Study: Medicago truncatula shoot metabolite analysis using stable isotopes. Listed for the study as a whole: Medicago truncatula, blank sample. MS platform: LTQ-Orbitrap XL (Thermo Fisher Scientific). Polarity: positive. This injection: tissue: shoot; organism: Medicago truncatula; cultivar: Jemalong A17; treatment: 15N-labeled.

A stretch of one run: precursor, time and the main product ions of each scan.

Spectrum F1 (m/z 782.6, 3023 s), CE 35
# mz,I (%)
319.3,8
387.0,10
461.4,12
502.5,20
504.4,23
520.5,11
527.5,10
545.2,8
643.5,100
672.7,12
686.5,20
722.2,7
724.4,49
725.6,23
740.6,10
752.6,9
765.6,12
766.7,23

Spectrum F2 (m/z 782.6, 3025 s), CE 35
# mz,I (%)
387.4,22
461.3,12
502.3,10
504.6,8
624.2,8
643.1,33
643.7,100
686.8,17
723.6,12
724.5,26
725.6,18
738.6,12
741.5,7
749.2,7
756.5,7
765.8,12
766.7,15
767.5,7

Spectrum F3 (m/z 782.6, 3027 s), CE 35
# mz,I (%)
309.3,11
386.5,11
391.5,13
502.4,28
503.7,36
504.9,15
520.6,10
521.5,12
600.6,12
642.5,22
723.1,23
724.5,100
725.5,15
730.1,10
740.2,10
747.3,10
763.2,13
765.6,37

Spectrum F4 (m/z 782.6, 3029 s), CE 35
# mz,I (%)
502.5,65
503.5,49
520.4,31
521.5,49
600.3,23
623.4,21
639.4,19
642.4,46
647.2,19
661.7,15
685.6,58
709.5,16
723.3,87
724.6,100
737.7,25
751.6,16
765.0,18
765.6,85

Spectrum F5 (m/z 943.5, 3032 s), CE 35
# mz,I (%)
559.6,3
560.3,7
632.2,42
633.2,100
664.5,4
665.4,7

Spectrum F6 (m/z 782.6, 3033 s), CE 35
# mz,I (%)
349.6,13
447.7,16
476.4,15
502.5,26
503.4,52
520.7,20
521.5,13
600.6,19
641.5,16
642.5,19
685.7,19
722.5,19
723.9,57
724.5,100
739.6,13
751.5,13
765.5,33
766.6,31

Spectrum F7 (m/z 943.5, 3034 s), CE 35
# mz,I (%)
560.4,7
632.2,47
633.2,100
664.3,5
665.3,8

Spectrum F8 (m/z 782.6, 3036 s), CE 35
# mz,I (%)
387.6,8
502.3,9
503.5,27
520.4,7
521.8,19
531.0,6
600.5,7
642.3,9
643.6,100
698.5,7
710.5,6
722.9,9
724.4,33
725.5,24
751.8,7
752.4,8
765.9,9
766.7,33

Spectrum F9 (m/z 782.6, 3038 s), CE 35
# mz,I (%)
387.4,11
502.0,14
502.8,8
503.5,18
504.4,16
520.1,13
522.5,12
527.5,9
640.8,9
643.6,100
676.8,7
681.8,8
686.8,19
724.4,52
725.7,20
726.8,7
753.4,8
766.5,11

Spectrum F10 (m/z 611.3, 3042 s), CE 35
# mz,I (%)
550.4,29
551.4,100
552.4,11
579.4,6

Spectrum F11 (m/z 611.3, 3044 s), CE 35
# mz,I (%)
550.3,20
551.4,100
552.4,13
579.4,6

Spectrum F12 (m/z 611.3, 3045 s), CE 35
# mz,I (%)
550.5,25
551.4,100
552.4,13
579.4,5

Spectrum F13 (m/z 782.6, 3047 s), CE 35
# mz,I (%)
385.4,6
421.5,5
483.4,5
502.4,33
520.5,23
577.4,7
598.4,28
599.5,25
628.5,6
639.4,5
641.4,17
684.8,7
721.9,27
722.6,100
723.5,64
745.8,7
763.4,15
764.5,14

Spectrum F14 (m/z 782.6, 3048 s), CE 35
# mz,I (%)
365.0,15
479.0,15
502.4,37
503.4,74
505.2,28
520.5,35
521.5,46
545.5,27
599.6,32
600.7,19
641.8,14
642.5,65
685.6,44
723.3,36
724.5,100
737.5,24
739.6,32
765.6,84

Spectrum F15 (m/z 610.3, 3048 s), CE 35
# mz,I (%)
549.6,12
550.4,73
551.4,100
578.4,4
579.3,5

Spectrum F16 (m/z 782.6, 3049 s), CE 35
# mz,I (%)
385.3,5
470.5,5
471.3,8
502.5,27
520.3,19
544.5,6
598.4,13
599.6,18
607.3,5
641.6,13
647.1,5
683.6,8
684.5,8
722.5,100
723.5,55
736.4,7
739.7,6
764.6,11

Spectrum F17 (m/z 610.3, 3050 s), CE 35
# mz,I (%)
550.4,74
551.4,100
578.3,5
579.4,5

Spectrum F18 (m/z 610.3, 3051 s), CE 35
# mz,I (%)
549.5,10
550.4,69
551.4,100
578.5,4
579.4,6

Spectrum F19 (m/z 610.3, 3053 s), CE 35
# mz,I (%)
550.3,77
551.4,100
578.3,5
579.5,5

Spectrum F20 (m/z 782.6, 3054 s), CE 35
# mz,I (%)
337.3,4
463.4,6
470.5,6
502.3,14
504.5,5
520.4,24
598.5,15
599.6,7
639.8,4
641.5,28
683.6,6
684.9,14
721.7,19
722.4,100
723.4,79
739.4,4
764.1,7
764.8,8

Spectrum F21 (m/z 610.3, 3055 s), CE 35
# mz,I (%)
549.6,18
550.4,81
551.4,100
578.5,6
579.4,5

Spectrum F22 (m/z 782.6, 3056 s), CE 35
# mz,I (%)
361.8,4
385.5,6
502.5,29
520.5,25
575.9,4
598.5,8
599.7,9
640.6,4
641.4,11
684.8,5
701.6,5
719.7,4
721.5,6
722.5,100
723.5,54
746.7,8
763.5,11
764.3,5

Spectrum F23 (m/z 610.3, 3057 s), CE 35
# mz,I (%)
549.5,10
550.4,78
551.4,100
578.4,5
579.5,5

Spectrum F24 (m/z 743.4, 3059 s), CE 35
# mz,I (%)
465.4,37
519.4,100

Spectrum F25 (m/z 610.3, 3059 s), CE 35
# mz,I (%)
550.3,73
551.4,100
578.4,5
579.4,6

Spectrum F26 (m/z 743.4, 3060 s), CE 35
# mz,I (%)
465.3,42
519.3,100

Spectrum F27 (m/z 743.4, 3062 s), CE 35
# mz,I (%)
465.3,57
519.4,100

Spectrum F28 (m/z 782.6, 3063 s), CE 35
# mz,I (%)
502.2,20
503.3,32
519.4,44
520.4,38
521.5,23
591.4,16
600.3,19
608.9,17
611.5,20
640.4,15
641.2,16
642.3,22
723.5,80
724.5,100
725.4,27
737.7,29
765.3,62
765.9,24

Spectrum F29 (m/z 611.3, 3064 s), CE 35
# mz,I (%)
550.4,30
551.4,100
552.4,11
579.4,6

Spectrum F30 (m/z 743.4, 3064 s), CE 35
# mz,I (%)
465.3,92
519.4,100

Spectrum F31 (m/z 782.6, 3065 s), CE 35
# mz,I (%)
470.4,15
502.6,56
503.5,47
519.5,42
520.4,34
521.3,13
595.6,12
600.4,35
610.5,13
651.6,13
685.7,18
696.0,16
723.2,89
724.5,100
737.2,14
740.2,16
751.6,16
765.0,29

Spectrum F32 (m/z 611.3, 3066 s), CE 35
# mz,I (%)
550.6,44
551.4,100
552.3,14
579.4,7

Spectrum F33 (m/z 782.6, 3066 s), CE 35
# mz,I (%)
360.5,11
385.5,12
449.6,13
501.7,19
502.5,30
503.5,16
505.5,35
519.5,54
520.4,13
521.5,14
545.4,16
611.6,19
642.4,17
723.5,67
724.5,100
739.7,14
765.3,75
766.0,24

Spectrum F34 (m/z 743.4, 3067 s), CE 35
# mz,I (%)
465.3,100
519.4,76

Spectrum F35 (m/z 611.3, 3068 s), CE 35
# mz,I (%)
550.6,35
551.4,100
552.3,16
579.3,6

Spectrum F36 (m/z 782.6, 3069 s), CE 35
# mz,I (%)
472.0,11
488.7,9
502.4,8
503.5,23
505.4,61
519.4,100
521.3,8
599.3,11
613.6,8
635.5,8
642.5,11
653.6,8
685.8,15
691.7,11
723.3,20
724.5,87
729.5,7
765.8,48

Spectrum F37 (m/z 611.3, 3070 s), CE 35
# mz,I (%)
550.5,25
551.4,100
552.4,17
579.4,5

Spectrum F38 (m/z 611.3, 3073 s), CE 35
# mz,I (%)
550.4,24
551.4,100
552.4,14
579.3,5

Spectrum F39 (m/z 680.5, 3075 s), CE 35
# mz,I (%)
275.1,14
311.3,15
333.2,15
409.6,16
479.5,12
500.0,12
539.4,18
599.4,13
606.7,13
620.6,15
622.4,14
623.6,18
634.6,24
635.5,17
643.6,12
661.5,85
662.5,100
663.2,53

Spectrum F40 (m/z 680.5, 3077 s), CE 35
# mz,I (%)
291.3,8
389.2,12
404.4,8
409.3,8
473.4,8
509.6,8
539.3,10
569.6,14
606.5,10
619.5,16
620.4,9
623.0,11
634.5,14
635.5,8
643.1,10
644.9,17
661.5,100
662.6,84

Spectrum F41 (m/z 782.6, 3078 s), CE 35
# mz,I (%)
365.6,6
502.6,7
505.4,44
506.4,6
519.4,60
520.5,17
597.3,11
601.5,10
602.6,7
721.4,100
722.4,48
723.4,33
724.5,8
745.5,8
762.6,8
763.7,20
764.7,9
780.6,7

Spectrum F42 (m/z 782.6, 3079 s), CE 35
# mz,I (%)
503.6,4
505.4,82
519.4,100
520.5,6
723.5,6
724.5,11
765.6,4

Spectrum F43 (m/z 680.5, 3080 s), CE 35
# mz,I (%)
333.1,17
385.5,14
409.2,15
498.5,11
505.4,10
539.5,10
583.4,14
589.3,10
593.6,10
606.3,16
617.9,14
619.8,12
620.6,9
633.9,10
635.8,16
661.5,86
662.6,100
663.3,19

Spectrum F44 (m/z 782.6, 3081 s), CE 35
# mz,I (%)
497.4,7
502.5,27
505.4,19
519.3,35
520.5,19
526.4,7
530.8,7
544.5,7
598.7,18
599.4,15
641.3,16
651.2,9
704.7,7
721.6,37
722.5,100
723.4,84
764.6,8
765.6,7

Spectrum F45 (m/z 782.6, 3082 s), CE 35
# mz,I (%)
505.4,75
519.4,100
723.6,5
765.4,4

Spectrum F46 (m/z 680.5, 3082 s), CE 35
# mz,I (%)
310.1,12
327.3,15
389.4,14
406.7,12
420.3,11
451.4,11
455.4,13
491.4,14
499.4,11
507.6,14
539.4,13
616.8,14
620.4,19
624.4,16
630.4,12
635.6,13
661.5,84
662.5,100

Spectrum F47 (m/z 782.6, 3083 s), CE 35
# mz,I (%)
491.4,5
500.1,5
501.7,7
502.5,30
505.4,29
519.4,36
520.4,16
598.6,8
599.4,11
641.5,8
684.6,6
708.3,7
721.2,8
722.5,100
723.4,71
725.1,6
763.4,7
764.5,13

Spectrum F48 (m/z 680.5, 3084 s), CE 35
# mz,I (%)
333.4,12
371.4,14
389.2,15
409.4,9
436.7,16
535.4,11
539.5,12
541.7,11
559.5,10
605.6,12
617.4,19
620.6,16
623.4,20
633.9,16
634.8,10
661.6,60
662.2,17
662.9,100

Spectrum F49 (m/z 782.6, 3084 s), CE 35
# mz,I (%)
505.4,79
519.4,100
520.5,4
723.4,6
724.5,4

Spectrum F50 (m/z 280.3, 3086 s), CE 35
# mz,I (%)
166.2,3
246.2,65
263.6,16
264.3,100

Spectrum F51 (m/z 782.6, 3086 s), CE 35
# mz,I (%)
505.4,81
519.4,100

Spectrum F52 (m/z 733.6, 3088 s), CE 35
# mz,I (%)
553.5,5
570.5,77
571.4,100
621.4,37
714.5,5
715.4,10

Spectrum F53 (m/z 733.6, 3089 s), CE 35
# mz,I (%)
553.6,7
570.4,65
571.4,100
621.5,29
714.5,6
715.5,4

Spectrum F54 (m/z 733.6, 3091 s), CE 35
# mz,I (%)
553.6,4
570.4,75
571.5,100
621.1,7
621.7,17
714.6,6
715.6,7

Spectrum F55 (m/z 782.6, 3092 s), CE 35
# mz,I (%)
418.5,7
470.4,4
477.4,8
482.5,4
497.4,3
502.4,20
505.4,92
519.4,100
520.5,17
594.5,5
599.6,6
641.5,7
683.8,7
722.4,26
723.4,26
736.3,9
763.6,11
764.7,12

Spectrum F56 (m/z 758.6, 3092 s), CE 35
# mz,I (%)
478.3,18
479.4,78
493.4,23
496.3,17
501.7,20
502.8,36
505.4,21
519.4,100
520.4,45
530.1,15
577.6,19
593.6,20
599.8,17
600.5,17
683.7,14
722.6,26
739.7,95
740.8,23

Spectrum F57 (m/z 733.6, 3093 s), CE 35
# mz,I (%)
553.7,5
570.5,60
571.5,100
621.6,17
714.5,5
715.7,5

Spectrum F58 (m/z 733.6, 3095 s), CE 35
# mz,I (%)
553.6,5
570.5,60
571.5,100
621.6,14
715.6,3

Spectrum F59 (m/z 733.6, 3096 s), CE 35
# mz,I (%)
545.6,3
553.6,4
554.5,6
571.4,82
572.5,100
573.9,3
599.6,4
621.5,48
622.5,48
635.4,3
689.6,9
715.6,14
716.5,12
733.7,4

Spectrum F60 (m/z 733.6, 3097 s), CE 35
# mz,I (%)
570.6,50
571.5,100

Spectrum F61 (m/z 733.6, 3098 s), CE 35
# mz,I (%)
553.6,4
571.4,100
572.4,53
621.5,55
622.6,26
673.9,5
675.6,5
689.4,11
715.5,9
716.4,9

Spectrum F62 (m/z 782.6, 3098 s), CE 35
# mz,I (%)
502.6,14
505.4,100
519.4,92
520.4,8
641.3,9
659.2,4
669.0,5
672.6,4
683.5,6
684.6,5
721.0,4
722.4,47
723.5,11
724.2,3
746.5,3
762.9,4
764.0,14
765.0,5

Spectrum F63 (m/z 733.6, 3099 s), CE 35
# mz,I (%)
570.4,37
571.4,100

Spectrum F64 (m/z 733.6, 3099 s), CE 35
# mz,I (%)
477.5,3
553.4,5
554.4,4
570.8,13
571.6,100
572.5,72
599.5,4
621.5,38
622.5,34
689.6,5
715.6,10
716.7,9

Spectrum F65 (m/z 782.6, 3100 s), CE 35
# mz,I (%)
321.4,4
500.2,3
502.4,7
505.5,100
519.4,97
520.5,5
598.4,3
599.4,3
641.6,11
694.6,3
722.2,15
722.9,11
723.7,4
737.7,3
763.5,4

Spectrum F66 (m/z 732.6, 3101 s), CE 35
# mz,I (%)
335.3,4
453.6,5
454.5,5
520.4,4
552.6,6
570.4,100
620.5,3
671.8,6
672.6,3
674.8,4
686.0,7
687.5,3
713.6,15
714.7,20

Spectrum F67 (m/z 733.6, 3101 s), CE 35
# mz,I (%)
570.5,41
571.4,100

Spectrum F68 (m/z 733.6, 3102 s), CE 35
# mz,I (%)
477.5,3
571.5,100
572.5,32
621.5,30
622.5,17
689.6,7
715.5,10
716.6,5

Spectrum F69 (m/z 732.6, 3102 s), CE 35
# mz,I (%)
407.3,4
455.5,5
475.5,4
519.5,8
520.6,5
570.6,100
619.7,7
620.6,9
645.0,4
658.0,6
669.5,6
675.3,4
686.2,5
687.5,6
700.3,6
713.5,12
714.1,4
714.7,16

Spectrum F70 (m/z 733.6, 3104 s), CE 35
# mz,I (%)
570.6,56
571.5,100

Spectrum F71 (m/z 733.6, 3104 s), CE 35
# mz,I (%)
453.5,4
519.4,6
553.7,9
554.6,5
571.4,100
572.4,77
575.9,4
599.4,4
600.7,4
621.5,66
622.5,34
671.4,3
689.5,13
715.5,14
716.6,9

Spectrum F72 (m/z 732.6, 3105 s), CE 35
# mz,I (%)
404.4,3
449.6,3
460.5,3
463.6,3
518.4,5
519.3,8
531.3,3
552.4,6
570.4,100
592.0,3
620.6,5
643.9,3
669.5,3
671.0,4
714.0,12
714.8,11
715.7,4

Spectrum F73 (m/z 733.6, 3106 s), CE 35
# mz,I (%)
570.4,35
571.4,100

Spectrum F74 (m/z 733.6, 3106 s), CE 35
# mz,I (%)
455.5,5
505.5,3
519.4,7
551.2,4
553.5,9
554.6,8
570.8,8
571.4,80
572.4,100
621.5,42
622.5,40
673.5,3
674.6,3
688.9,6
689.7,8
715.8,9
716.8,10
733.8,3
